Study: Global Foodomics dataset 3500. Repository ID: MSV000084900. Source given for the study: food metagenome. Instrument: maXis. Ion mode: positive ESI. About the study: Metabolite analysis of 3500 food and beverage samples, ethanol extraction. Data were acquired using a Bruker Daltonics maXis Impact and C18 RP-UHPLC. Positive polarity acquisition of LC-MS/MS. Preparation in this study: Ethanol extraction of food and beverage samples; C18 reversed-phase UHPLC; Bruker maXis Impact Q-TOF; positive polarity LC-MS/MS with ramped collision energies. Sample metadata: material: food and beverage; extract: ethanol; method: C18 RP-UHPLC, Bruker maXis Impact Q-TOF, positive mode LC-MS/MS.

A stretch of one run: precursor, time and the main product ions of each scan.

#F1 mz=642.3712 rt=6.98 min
89.062	8
122.062	6
133.091	4
134.063	3
140.073	5
147.102	3
152.073	12
153.079	2
170.084	7
177.117	4
188.095	48
189.098	4
191.134	3
206.105	11
220.040	10
221.043	3
294.079	9
319.229	3
339.234	2
339.296	100
340.297	25
341.300	3
474.308	2
540.324	12
541.323	6
558.328	33
559.330	13
560.340	3
588.338	7
606.353	9
607.348	4
624.372	3
639.378	3
642.374	6

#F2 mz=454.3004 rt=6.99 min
89.062	4
95.089	5
109.104	3
155.014	6
184.078	6
239.242	3
282.283	25
283.297	3
313.280	100
314.283	27
393.251	3

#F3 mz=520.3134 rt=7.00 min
86.062	25
86.098	3
104.110	25
105.113	2
125.002	3
146.984	12
184.076	36
185.079	2
313.280	14
314.284	4
337.281	8
338.281	2
339.297	3
415.228	3
459.256	100
460.259	24
461.264	4
518.331	18

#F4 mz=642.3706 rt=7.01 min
87.048	3
89.063	3
106.068	2
122.062	10
124.077	4
133.088	8
140.072	4
147.104	4
152.073	16
170.084	5
177.115	4
184.080	4
188.095	46
189.100	4
206.105	10
220.039	7
221.049	3
294.075	7
339.296	100
340.299	23
341.301	4
459.254	3
540.316	12
541.326	4
558.329	46
559.286	4
559.332	18
570.328	2
588.339	6
589.327	4
606.351	6
624.363	3
639.371	3

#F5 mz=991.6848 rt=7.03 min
104.109	9
184.076	13
478.337	4
496.348	100
497.352	26
498.357	5
518.333	3
991.689	16

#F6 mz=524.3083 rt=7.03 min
86.062	3
86.097	2
88.042	4
98.986	3
104.108	3
106.052	4
125.002	2
133.087	2
135.118	3
155.013	8
173.025	3
184.077	100
185.080	6
265.259	6
339.296	62
340.301	16
341.300	3
352.290	7
419.267	2
522.362	3

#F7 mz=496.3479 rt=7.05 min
86.099	3
104.109	21
125.002	7
184.077	100
185.080	6
258.115	3
313.279	5
478.336	4
496.348	16

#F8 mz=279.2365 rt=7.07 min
67.057	26
79.056	17
81.072	75
82.076	6
83.088	5
85.068	3
91.056	9
93.071	14
95.052	5
95.088	100
96.091	5
105.072	10
107.088	19
109.068	3
109.103	35
117.074	4
119.088	7
121.103	17
123.119	12
131.088	16
133.103	5
135.082	5
135.120	20
137.134	10
145.103	12
147.121	10
149.101	4
149.134	10
151.152	3
159.118	4
163.150	5
173.135	8
177.129	3
191.148	3
223.173	3
279.238	5

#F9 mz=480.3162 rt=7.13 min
95.088	2
97.104	3
109.102	2
121.104	2
135.119	4
155.013	4
173.024	4
184.075	4
216.064	3
265.255	4
308.300	18
309.306	4
313.279	9
339.295	100
340.298	26
341.301	4
461.212	3

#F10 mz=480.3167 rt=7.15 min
81.073	3
83.090	2
95.085	2
97.104	4
104.112	3
109.103	2
121.104	4
135.115	3
149.135	3
155.013	7
173.024	2
184.079	5
265.255	3
308.301	22
309.303	3
313.281	6
339.294	100
340.262	2
340.299	25
341.301	5
462.300	4

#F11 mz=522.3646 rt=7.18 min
86.099	4
104.109	21
125.002	6
184.077	100
185.080	6
258.115	3
339.296	4
504.353	5
522.364	23

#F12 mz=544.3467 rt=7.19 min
86.100	3
104.109	23
146.984	13
339.295	14
340.300	4
441.246	2
485.272	100
486.276	28
487.273	4
541.354	2
544.346	18

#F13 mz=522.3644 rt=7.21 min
86.099	3
104.109	21
125.002	6
184.077	100
185.080	6
258.115	3
339.295	4
504.354	4
522.365	20

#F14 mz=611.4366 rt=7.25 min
89.063	2
184.079	2
315.200	2
317.214	100
318.218	18
319.229	11
321.247	4

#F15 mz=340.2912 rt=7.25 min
95.089	5
105.034	7
172.079	9
173.085	6
186.094	8
188.110	9
201.119	100
202.121	16
216.142	49
217.144	5
281.252	12

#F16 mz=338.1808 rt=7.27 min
95.088	5
105.038	5
173.086	13
188.112	7
201.119	100
202.120	18
216.142	53
217.147	5
281.252	9

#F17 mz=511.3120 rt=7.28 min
98.986	6
104.111	5
109.100	3
121.101	5
133.084	3
135.123	3
155.014	14
173.020	4
184.075	26
265.256	4
327.297	4
339.239	4
339.297	100
340.299	30
341.304	5

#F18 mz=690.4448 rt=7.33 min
89.063	7
133.088	10
147.104	3
177.115	5
184.077	100
397.295	4
688.414	3
690.442	11

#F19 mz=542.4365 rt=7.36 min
89.062	64
102.070	15
117.094	8
124.083	16
131.069	11
133.089	100
134.091	11
146.099	7
147.103	5
155.098	6
155.181	9
177.114	55
184.075	6
199.208	10
221.138	8
239.151	10
243.237	6
287.274	6
333.191	6
355.218	5
485.289	6
525.403	11
539.305	6
539.364	9
542.434	9

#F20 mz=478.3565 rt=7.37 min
71.088	6
80.058	5
85.104	9
87.047	5
89.061	84
102.070	11
117.092	6
124.084	22
133.089	100
134.092	6
144.079	14
146.099	6
177.116	50
178.120	7
184.076	7
188.105	6
221.142	20
265.172	7
289.167	7
333.189	9
339.298	5
375.203	6
377.220	9
419.219	6
459.281	5
475.317	5

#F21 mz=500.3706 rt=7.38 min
73.030	5
85.103	11
87.048	4
89.062	56
102.070	15
124.082	14
133.089	100
134.090	5
144.079	20
146.097	5
155.102	11
155.183	7
166.091	5
177.115	38
178.118	5
184.077	8
199.210	4
221.142	8
243.236	4
265.170	4
289.163	7
327.200	7
333.194	17
375.215	7
377.226	6
385.268	5
480.304	4
497.321	4

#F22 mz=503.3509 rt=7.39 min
80.058	8
87.047	9
89.062	47
97.102	5
102.069	13
124.082	9
133.088	100
134.091	8
144.080	14
155.103	11
166.094	7
177.116	47
184.078	6
188.110	5
199.211	5
217.109	5
221.139	7
289.170	9
333.196	14
339.301	5
377.231	5

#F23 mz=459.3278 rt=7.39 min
80.056	8
85.104	8
87.047	5
89.062	73
102.070	18
111.075	5
117.094	5
124.082	20
133.088	100
134.093	8
144.080	15
146.094	8
155.102	6
175.098	8
177.116	44
221.142	10
251.093	8
289.166	13
333.194	23
375.206	7
377.220	9

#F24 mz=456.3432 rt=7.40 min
58.043	4
71.088	9
73.031	8
80.056	5
85.102	11
87.047	7
89.062	74
90.068	5
102.070	13
111.078	5
117.095	5
124.083	18
131.074	6
133.089	100
134.091	6
144.080	12
146.095	10
166.092	6
177.116	40
184.075	4
221.141	14
239.156	4
289.161	7
333.195	10
375.202	5
377.217	5
419.236	5

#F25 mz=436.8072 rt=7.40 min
58.046	8
73.032	13
80.058	16
85.104	14
89.062	96
102.069	10
124.083	16
133.089	100
144.079	11
146.099	18
155.013	16
166.093	14
177.115	56
181.041	7
184.074	8
221.147	12
251.086	10
289.171	13
333.197	35
375.204	10
377.213	13
419.228	10

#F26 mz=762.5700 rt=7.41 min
71.088	3
85.104	6
87.046	5
89.062	39
90.066	3
99.119	5
113.136	3
117.093	12
131.073	6
133.088	100
134.092	9
135.104	3
155.182	20
156.186	3
161.121	6
175.099	6
177.116	58
178.119	5
184.077	7
199.210	19
200.214	4
219.125	3
221.143	14
243.237	19
244.240	4
265.170	7
287.264	14
288.265	3
309.197	4
353.224	4
397.252	3
547.341	3
591.369	5
745.542	29
746.547	12
762.569	71

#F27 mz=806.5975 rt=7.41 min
71.088	3
85.104	8
87.046	5
89.062	46
90.065	3
99.119	5
113.136	3
117.093	11
131.073	8
133.088	100
134.092	8
135.102	4
155.183	19
156.187	3
161.120	6
175.101	8
177.116	60
178.120	5
184.077	9
199.209	20
221.143	15
243.236	21
244.240	4
265.169	10
283.181	2
287.263	15
288.263	2
309.196	6
327.209	3
353.225	5
397.247	3
635.400	4
789.571	27
790.576	13
791.577	3
806.596	92

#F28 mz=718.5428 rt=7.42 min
71.088	2
85.103	7
87.046	4
89.062	42
99.119	5
107.072	2
113.135	4
117.093	9
131.073	6
133.089	100
134.092	8
135.100	2
155.182	18
156.185	2
161.121	4
175.099	6
177.116	58
178.120	5
184.077	3
199.209	17
200.212	3
221.144	13
243.237	17
244.240	3
265.170	5
287.263	11
288.268	4
309.195	4
353.225	3
397.251	3
503.309	3
547.340	6
701.516	29
702.520	12
703.522	3
718.543	58

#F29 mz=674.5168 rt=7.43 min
71.088	3
85.103	9
87.047	4
89.062	58
90.065	3
99.119	6
107.072	3
113.135	5
117.094	9
131.073	5
133.089	100
134.092	8
135.102	4
155.183	20
156.187	2
161.119	3
175.100	4
177.116	54
178.118	5
184.077	6
199.209	17
200.213	2
221.142	13
243.237	17
244.240	3
265.170	6
287.264	12
288.265	2
309.196	4
353.222	2
459.288	3
503.316	7
657.489	30
658.493	11
659.499	3
674.516	42

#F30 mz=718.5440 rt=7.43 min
71.088	3
85.104	8
87.047	4
89.062	48
90.065	2
99.119	5
107.073	2
113.135	5
117.094	10
131.073	5
133.089	100
134.092	8
135.104	3
155.183	21
156.187	2
161.120	4
175.100	6
177.116	53
178.119	5
184.076	3
199.209	15
200.213	3
221.142	14
239.156	2
243.237	23
244.240	4
265.169	7
287.264	14
288.267	3
309.196	4
503.315	2
547.343	5
701.516	28
702.522	11
703.521	3
718.544	55

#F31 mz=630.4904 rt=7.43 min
71.088	3
85.103	8
87.046	3
89.062	48
99.119	5
113.134	4
117.093	8
131.073	4
133.088	100
134.092	7
135.104	3
155.183	18
156.185	2
161.120	3
175.100	3
177.115	49
178.119	4
199.210	16
200.214	2
221.143	12
243.236	17
244.241	3
265.169	5
283.180	2
287.263	11
309.195	3
327.207	2
353.223	2
371.233	2
415.263	3
459.289	9
460.294	3
613.463	31
614.467	11
615.469	2
630.490	29

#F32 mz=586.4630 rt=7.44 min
71.087	3
85.104	11
87.046	3
89.062	50
90.065	3
97.103	3
99.119	4
113.135	4
117.094	6
131.072	3
133.089	100
134.092	7
135.103	2
155.183	16
175.100	3
177.116	51
178.120	5
199.209	15
200.211	2
221.142	11
239.153	2
243.236	16
244.239	3
265.170	4
283.178	3
287.264	11
309.196	3
327.210	3
371.234	5
415.263	11
416.263	3
525.410	2
569.435	29
570.439	10
571.442	2
586.462	16

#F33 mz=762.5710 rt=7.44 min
85.103	5
87.046	5
89.062	50
99.119	4
107.072	3
113.133	4
117.094	9
131.073	7
133.089	100
134.092	6
135.102	3
155.182	17
156.184	2
161.120	6
175.100	6
177.115	59
178.117	4
184.076	20
199.209	16
200.212	3
221.141	11
243.235	18
244.239	3
265.167	7
287.264	14
288.268	2
309.197	4
547.341	3
591.369	2
745.545	24
746.547	11
747.558	3
762.570	56

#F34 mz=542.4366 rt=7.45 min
71.088	4
85.104	12
87.047	2
89.062	62
90.066	3
99.119	6
107.073	3
113.135	4
117.093	6
131.073	3
133.089	100
134.092	9
135.103	2
155.183	16
156.186	2
177.116	47
178.118	4
199.210	13
200.213	2
221.142	9
239.154	3
243.237	14
244.239	3
265.171	3
283.181	4
287.263	8
327.208	6
371.236	15
372.239	3
481.386	2
525.409	25
526.414	8
542.438	6

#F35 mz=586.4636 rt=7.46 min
71.088	2
85.104	10
87.047	3
89.062	53
90.065	2
97.104	2
99.120	4
107.073	2
113.135	4
117.094	6
131.073	3
133.089	100
134.092	7
155.183	19
175.099	2
177.116	49
178.119	5
199.209	13
221.143	9
239.153	2
243.237	15
244.240	3
265.169	3
287.264	10
309.197	2
327.208	3
371.237	3
415.261	11
416.263	3
569.437	26
570.440	9
571.444	2
586.464	15

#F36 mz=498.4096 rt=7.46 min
71.087	4
85.103	13
87.047	2
89.062	65
90.066	3
97.104	3
99.119	4
107.073	3
113.135	3
117.094	5
133.089	100
134.092	8
151.100	3
155.182	15
156.187	2
177.115	44
178.119	6
195.127	4
199.210	11
200.213	2
221.142	6
239.154	5
243.237	11
244.240	2
283.181	6
287.264	7
327.208	17
328.211	4
437.354	2
481.383	20
482.387	5
498.413	2

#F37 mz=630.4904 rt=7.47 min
71.088	4
85.104	9
87.046	5
89.062	53
90.066	3
97.104	2
99.119	5
113.134	4
117.093	6
131.072	5
133.089	100
134.093	7
155.183	21
161.122	2
175.101	4
177.116	57
178.118	4
199.210	14
200.214	2
221.143	12
243.237	16
265.170	4
287.265	11
288.267	3
309.197	3
327.208	2
327.260	7
371.233	3
415.261	3
459.290	11
460.295	2
569.438	3
613.463	29
614.466	10
615.472	2
630.490	27

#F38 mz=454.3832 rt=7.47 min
71.088	4
83.087	2
85.103	12
87.047	2
89.062	80
90.065	4
97.103	2
99.120	4
107.071	3
113.134	4
117.093	4
133.089	100
134.092	7
151.100	4
155.182	14
177.116	42
178.118	3
195.126	6
199.210	10
221.142	3
239.154	8
243.237	11
283.180	29
284.183	4
287.263	4
393.326	2
437.357	20
438.359	7

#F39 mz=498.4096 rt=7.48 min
71.088	5
85.103	16
87.046	4
89.062	77
90.066	4
97.103	3
99.119	4
107.072	3
113.134	3
117.093	6
133.089	100
134.092	8
155.183	16
156.185	2
177.116	43
178.118	4
195.126	2
199.210	11
200.215	2
221.143	5
239.154	5
243.237	11
244.241	2
283.181	5
287.263	5
327.208	20
328.211	5
481.383	19
482.386	7

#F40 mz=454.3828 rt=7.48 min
71.088	3
83.088	2
85.104	11
87.044	2
89.062	77
90.065	4
97.103	4
99.118	4
107.073	4
113.136	2
117.095	2
133.089	100
134.092	8
135.104	2
151.100	5
155.183	13
177.116	41
178.122	2
195.126	9
199.210	8
221.143	3
239.153	7
243.237	10
283.181	29
284.186	4
287.262	3
349.302	2
393.331	3
437.356	20
438.360	5
